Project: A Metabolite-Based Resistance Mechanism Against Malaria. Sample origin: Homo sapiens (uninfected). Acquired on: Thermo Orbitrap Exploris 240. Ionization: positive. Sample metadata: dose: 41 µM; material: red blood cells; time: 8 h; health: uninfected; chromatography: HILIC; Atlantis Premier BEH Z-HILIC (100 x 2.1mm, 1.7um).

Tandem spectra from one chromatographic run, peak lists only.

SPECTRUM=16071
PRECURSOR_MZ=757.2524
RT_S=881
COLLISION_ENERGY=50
mass 84.0808 i 454
mass 86.0963 i 409
mass 110.0715 i 999
mass 332.9140 i 372
END

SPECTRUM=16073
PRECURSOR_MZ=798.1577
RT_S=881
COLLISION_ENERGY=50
mass 84.0808 i 717
mass 110.0714 i 999
mass 127.1633 i 548
mass 167.0574 i 639
mass 508.1307 i 599
mass 581.3160 i 652
mass 644.4684 i 566
END

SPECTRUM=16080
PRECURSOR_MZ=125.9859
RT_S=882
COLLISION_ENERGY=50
mass 47.0555 i 350
mass 84.9600 i 699
mass 87.1150 i 470
mass 108.0447 i 999
END

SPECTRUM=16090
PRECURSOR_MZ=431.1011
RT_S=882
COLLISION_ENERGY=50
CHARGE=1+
mass 79.9970 i 765
mass 177.0326 i 879
mass 253.0671 i 921
mass 263.0284 i 999
mass 328.2837 i 768
mass 377.9931 i 905
END

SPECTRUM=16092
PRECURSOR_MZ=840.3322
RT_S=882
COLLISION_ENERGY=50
mass 104.9514 i 859
mass 109.0973 i 837
mass 110.9353 i 818
mass 174.9720 i 794
mass 254.9887 i 819
mass 447.0509 i 999
END

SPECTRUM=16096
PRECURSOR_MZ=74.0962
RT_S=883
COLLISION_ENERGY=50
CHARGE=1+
mass 46.0650 i 106
mass 74.0963 i 999
END

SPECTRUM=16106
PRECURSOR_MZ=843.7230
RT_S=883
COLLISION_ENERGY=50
mass 433.9522 i 795
mass 445.3981 i 849
mass 452.8411 i 946
mass 453.8628 i 750
mass 457.4730 i 787
mass 470.0996 i 762
mass 550.3643 i 723
mass 604.5656 i 722
mass 633.9245 i 885
mass 672.8908 i 749
mass 674.2089 i 832
mass 719.1368 i 753
mass 726.0844 i 999
mass 755.4056 i 741
END

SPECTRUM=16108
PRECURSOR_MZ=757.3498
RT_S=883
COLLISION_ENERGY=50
mass 84.0806 i 710
mass 110.0715 i 999
mass 120.0812 i 428
mass 227.1776 i 315
mass 323.2826 i 377
mass 727.7643 i 335
END

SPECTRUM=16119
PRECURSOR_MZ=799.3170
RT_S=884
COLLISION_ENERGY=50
mass 540.8026 i 922
mass 610.5704 i 999
END

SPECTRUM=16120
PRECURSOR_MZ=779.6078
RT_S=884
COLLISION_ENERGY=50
mass 837.7763 i 869
mass 1245.1487 i 928
mass 1392.8743 i 807
mass 1502.3042 i 842
mass 3377.8975 i 999
END

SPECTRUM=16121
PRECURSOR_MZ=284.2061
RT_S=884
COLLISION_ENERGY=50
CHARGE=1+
mass 59.7011 i 999
mass 62.6979 i 913
mass 234.0538 i 944
END

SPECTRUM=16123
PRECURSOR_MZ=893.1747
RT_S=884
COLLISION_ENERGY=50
mass 457.7604 i 999
END

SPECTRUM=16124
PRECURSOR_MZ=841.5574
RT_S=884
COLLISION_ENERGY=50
mass 717.3438 i 999
END

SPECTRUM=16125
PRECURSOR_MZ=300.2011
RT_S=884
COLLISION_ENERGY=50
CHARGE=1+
mass 94.0438 i 948
mass 98.0358 i 832
mass 168.9405 i 962
mass 199.0178 i 999
END

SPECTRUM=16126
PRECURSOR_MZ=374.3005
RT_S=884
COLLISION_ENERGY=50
mass 117.9083 i 999
mass 222.2524 i 888
mass 223.9200 i 937
END

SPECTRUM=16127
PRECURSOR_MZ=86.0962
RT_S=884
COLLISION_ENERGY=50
mass 64.4234 i 326
mass 86.0965 i 999
END

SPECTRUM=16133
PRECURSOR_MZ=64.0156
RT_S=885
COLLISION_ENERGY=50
mass 48.9747 i 999
END

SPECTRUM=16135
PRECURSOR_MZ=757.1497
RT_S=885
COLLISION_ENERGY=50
mass 86.0963 i 582
mass 110.0712 i 999
mass 124.0281 i 512
mass 377.3109 i 440
END

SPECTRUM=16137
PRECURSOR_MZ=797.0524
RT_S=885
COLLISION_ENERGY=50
mass 405.1693 i 813
mass 436.1589 i 999
mass 458.4217 i 809
mass 476.2647 i 782
mass 490.8494 i 788
mass 493.7417 i 805
mass 593.6771 i 869
mass 594.7681 i 794
mass 596.2835 i 854
mass 645.3858 i 890
mass 680.4507 i 875
mass 733.6820 i 843
mass 758.3224 i 898
mass 793.2501 i 814
END

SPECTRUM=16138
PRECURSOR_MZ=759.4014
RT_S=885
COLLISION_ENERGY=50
mass 552.5887 i 922
mass 703.6810 i 974
mass 738.8447 i 999
END

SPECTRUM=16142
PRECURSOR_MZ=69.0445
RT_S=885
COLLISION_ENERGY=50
mass 41.8862 i 116
mass 54.8496 i 113
mass 69.0446 i 999
END

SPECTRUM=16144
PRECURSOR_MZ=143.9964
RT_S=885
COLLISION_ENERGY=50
mass 67.0164 i 330
mass 72.0809 i 999
mass 86.9484 i 337
mass 99.8609 i 337
mass 130.0639 i 411
END

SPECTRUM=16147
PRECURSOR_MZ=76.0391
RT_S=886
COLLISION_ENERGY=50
mass 41.5918 i 537
mass 47.7502 i 589
mass 58.4552 i 590
mass 76.0393 i 999
END

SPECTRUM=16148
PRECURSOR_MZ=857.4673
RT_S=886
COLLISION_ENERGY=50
mass 690.5201 i 932
mass 758.6678 i 999
END

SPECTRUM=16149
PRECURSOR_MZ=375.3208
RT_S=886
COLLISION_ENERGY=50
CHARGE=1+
mass 61.4658 i 970
mass 62.2357 i 999
mass 115.4929 i 893
END

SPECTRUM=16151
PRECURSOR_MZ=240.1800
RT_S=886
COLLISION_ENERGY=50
mass 53.8203 i 728
mass 54.5099 i 680
mass 66.0742 i 876
mass 70.4137 i 723
mass 156.3309 i 782
mass 161.5533 i 745
mass 228.4402 i 999
END

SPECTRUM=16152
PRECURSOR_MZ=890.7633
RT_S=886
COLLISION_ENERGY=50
mass 845.9826 i 999
END

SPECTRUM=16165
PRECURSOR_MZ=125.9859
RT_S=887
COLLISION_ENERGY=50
mass 43.6578 i 180
mass 84.4553 i 224
mass 84.9596 i 511
mass 104.4220 i 216
mass 108.0442 i 999
END

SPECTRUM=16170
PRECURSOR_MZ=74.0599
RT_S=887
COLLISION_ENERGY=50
mass 46.0650 i 999
mass 74.0601 i 98
END

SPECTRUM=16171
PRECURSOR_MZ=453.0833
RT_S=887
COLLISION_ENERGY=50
mass 75.1122 i 674
mass 94.7210 i 844
mass 104.8897 i 589
mass 175.4897 i 618
mass 191.9539 i 600
mass 197.2313 i 661
mass 228.4253 i 999
END

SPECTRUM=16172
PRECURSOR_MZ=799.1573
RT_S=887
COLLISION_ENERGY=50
mass 548.2911 i 999
END

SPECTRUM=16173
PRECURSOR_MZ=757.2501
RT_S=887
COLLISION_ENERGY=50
mass 83.0599 i 345
mass 84.0806 i 448
mass 86.0959 i 533
mass 102.0031 i 334
mass 110.0711 i 999
mass 114.1197 i 309
mass 116.0581 i 348
mass 199.2322 i 353
END

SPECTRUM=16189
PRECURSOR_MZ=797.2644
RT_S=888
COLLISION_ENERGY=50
mass 425.0349 i 999
mass 537.1870 i 892
END

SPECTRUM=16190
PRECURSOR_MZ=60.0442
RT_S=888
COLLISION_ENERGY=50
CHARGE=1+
mass 42.0337 i 19
mass 43.0178 i 321
mass 56.9016 i 8
mass 60.0443 i 999
END

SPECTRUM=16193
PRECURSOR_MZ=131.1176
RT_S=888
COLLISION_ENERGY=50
mass 58.0650 i 159
mass 131.1174 i 999
END

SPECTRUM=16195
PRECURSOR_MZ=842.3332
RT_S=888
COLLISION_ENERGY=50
mass 110.0714 i 999
mass 129.1029 i 295
mass 209.1754 i 226
mass 294.8204 i 236
mass 359.6623 i 252
mass 492.3680 i 268
END

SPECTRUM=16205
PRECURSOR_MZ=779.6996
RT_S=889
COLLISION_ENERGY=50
mass 733.0518 i 999
mass 774.3744 i 839
END

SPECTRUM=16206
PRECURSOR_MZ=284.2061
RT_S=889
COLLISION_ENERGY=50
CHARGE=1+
mass 59.8418 i 901
mass 88.1272 i 999
mass 119.6040 i 906
mass 233.5719 i 916
END

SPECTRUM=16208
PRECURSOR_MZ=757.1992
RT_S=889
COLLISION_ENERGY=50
mass 83.0600 i 349
mass 84.0808 i 685
mass 110.0713 i 999
mass 188.1622 i 353
mass 557.6823 i 387
mass 686.5233 i 355
END

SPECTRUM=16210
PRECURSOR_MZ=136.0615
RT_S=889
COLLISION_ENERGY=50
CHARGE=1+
mass 68.0991 i 124
mass 75.5299 i 92
mass 75.7249 i 96
mass 136.0616 i 999
END

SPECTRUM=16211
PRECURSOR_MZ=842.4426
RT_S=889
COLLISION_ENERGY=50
mass 110.0715 i 999
mass 113.9750 i 264
mass 129.1019 i 320
mass 143.9203 i 281
mass 171.8801 i 262
mass 298.2075 i 285
mass 327.1445 i 264
mass 331.1770 i 280
END

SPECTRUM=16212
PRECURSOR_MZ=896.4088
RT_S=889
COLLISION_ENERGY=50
mass 110.0714 i 999
mass 120.0809 i 934
mass 129.1018 i 509
mass 139.6249 i 269
END

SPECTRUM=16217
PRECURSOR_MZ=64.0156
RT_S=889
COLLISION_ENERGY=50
mass 40.3463 i 999
END

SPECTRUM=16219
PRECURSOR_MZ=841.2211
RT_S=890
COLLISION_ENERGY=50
mass 555.2589 i 999
mass 555.3713 i 959
END

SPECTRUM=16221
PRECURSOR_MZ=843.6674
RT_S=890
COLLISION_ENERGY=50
mass 1108.0602 i 810
mass 3274.5618 i 999
END

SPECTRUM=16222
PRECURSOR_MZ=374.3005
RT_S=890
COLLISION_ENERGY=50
mass 127.5035 i 999
mass 210.1666 i 978
mass 226.5905 i 989
END

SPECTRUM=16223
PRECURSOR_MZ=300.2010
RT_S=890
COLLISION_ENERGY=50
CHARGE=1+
mass 147.4771 i 719
mass 191.0920 i 603
mass 206.3844 i 749
mass 228.4257 i 999
END

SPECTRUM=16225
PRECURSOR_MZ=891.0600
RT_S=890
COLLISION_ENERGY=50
mass 433.9318 i 999
mass 460.3879 i 930
mass 654.3601 i 973
END

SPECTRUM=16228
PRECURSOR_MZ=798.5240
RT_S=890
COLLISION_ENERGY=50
mass 84.0807 i 504
mass 86.0969 i 331
mass 110.0715 i 999
mass 379.1425 i 283
mass 426.6941 i 276
END

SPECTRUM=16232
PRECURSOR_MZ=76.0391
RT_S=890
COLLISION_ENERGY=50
mass 41.1302 i 597
mass 76.0395 i 999
END

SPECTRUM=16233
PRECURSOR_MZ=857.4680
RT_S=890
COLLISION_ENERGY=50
mass 910.4995 i 889
mass 1256.0900 i 770
mass 3807.7363 i 942
mass 5428.5850 i 922
mass 5889.9985 i 999
END

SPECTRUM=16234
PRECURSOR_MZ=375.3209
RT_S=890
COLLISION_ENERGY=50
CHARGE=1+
mass 56.5287 i 858
mass 62.8208 i 797
mass 170.6500 i 964
mass 199.2385 i 999
mass 281.1095 i 968
END

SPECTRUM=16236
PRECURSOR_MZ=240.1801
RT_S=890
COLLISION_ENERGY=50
mass 68.0030 i 749
mass 68.8042 i 739
mass 74.4704 i 806
mass 93.6085 i 999
mass 162.3419 i 837
mass 198.4030 i 836
END

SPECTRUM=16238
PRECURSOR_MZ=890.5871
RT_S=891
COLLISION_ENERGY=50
mass 890.9817 i 999
mass 1797.5973 i 644
mass 3180.1580 i 719
mass 5265.8989 i 852
END

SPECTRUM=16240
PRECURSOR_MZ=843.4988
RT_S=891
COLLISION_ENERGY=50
mass 1727.3182 i 763
mass 3260.1848 i 915
mass 3395.5881 i 818
mass 3469.2017 i 999
mass 3800.2463 i 775
mass 5182.3389 i 816
END

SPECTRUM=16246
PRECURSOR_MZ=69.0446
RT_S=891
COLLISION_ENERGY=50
mass 47.0497 i 109
mass 51.9233 i 94
mass 67.3311 i 126
mass 69.0446 i 999
END

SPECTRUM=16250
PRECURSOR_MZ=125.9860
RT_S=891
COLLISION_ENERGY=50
mass 84.9595 i 518
mass 108.0446 i 999
mass 123.1572 i 298
END

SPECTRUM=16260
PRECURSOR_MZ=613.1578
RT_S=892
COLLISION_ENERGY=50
mass 101.6835 i 643
mass 134.5128 i 697
mass 154.1498 i 662
mass 157.6640 i 600
mass 170.3404 i 652
mass 218.6265 i 698
mass 220.3166 i 608
mass 228.4247 i 931
mass 231.0434 i 999
END

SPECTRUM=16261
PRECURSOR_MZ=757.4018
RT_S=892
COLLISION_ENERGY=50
mass 84.0808 i 800
mass 86.0961 i 813
mass 110.0714 i 999
mass 120.0808 i 387
mass 129.1022 i 459
mass 247.9697 i 332
END

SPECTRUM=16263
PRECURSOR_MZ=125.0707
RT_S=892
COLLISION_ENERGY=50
mass 54.9986 i 491
mass 107.0603 i 642
mass 125.0706 i 999
END

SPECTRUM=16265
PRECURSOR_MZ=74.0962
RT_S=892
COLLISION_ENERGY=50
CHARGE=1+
mass 46.0651 i 101
mass 74.0964 i 999
END

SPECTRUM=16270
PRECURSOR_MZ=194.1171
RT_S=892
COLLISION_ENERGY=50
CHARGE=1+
mass 53.9651 i 84
mass 58.0652 i 270
mass 107.0491 i 325
mass 135.0441 i 999
mass 194.1167 i 421
END

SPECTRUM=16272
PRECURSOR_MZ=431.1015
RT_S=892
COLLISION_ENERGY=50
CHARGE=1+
mass 77.8799 i 999
mass 105.1336 i 991
mass 130.0496 i 940
mass 151.8181 i 941
END
